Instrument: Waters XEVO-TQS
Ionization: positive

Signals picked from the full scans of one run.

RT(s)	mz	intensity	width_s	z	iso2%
785	388.653	4.4e6	48	2	-
785	387.896	4.2e6	46	-	-
785	268.082	4.1e6	50	-	-
785	268.145	3.8e6	48	-	-
785	388.779	2.5e6	58	-	-
785	91.335	2.5e6	36	-	-
785	95.937	2.4e6	38	-	-
785	402.203	2.2e6	52	-	-
785	373.905	2.1e6	12	-	-
785	241.357	2.0e6	20	-	-
785	306.530	1.9e6	70	-	-
785	389.472	1.8e6	36	-	-
785	374.472	1.8e6	26	-	-
785	371.132	1.7e6	32	-	-
785	90.642	1.7e6	40	-	-
785	149.014	1.6e6	24	-	-
785	164.016	1.5e6	30	-	-
785	172.967	1.3e6	60	-	-
787	458.482	5.1e7	22	2	-
787	458.545	5.1e7	30	2	-
787	458.419	5.1e7	30	2	-
787	458.293	5.1e7	26	2	-
787	458.356	5.0e7	28	2	-
787	458.230	4.9e7	26	2	-
787	458.167	4.7e7	26	2	-
787	458.104	4.4e7	20	1	-
787	458.041	4.1e7	24	1	-
787	457.978	3.9e7	26	1	-
787	486.149	3.8e7	22	1	-
787	457.915	2.8e7	26	-	-
787	459.491	1.9e7	18	-	-
787	459.617	1.8e7	24	-	-
787	457.852	1.3e7	32	-	-
787	239.971	6.7e6	54	-	-
787	388.463	5.7e6	28	2	-
787	388.337	5.5e6	30	2	-
787	387.959	5.0e6	44	-	-
787	488.166	3.8e6	24	-	-
787	326.383	3.5e6	64	-	-
787	460.121	3.2e6	26	-	-
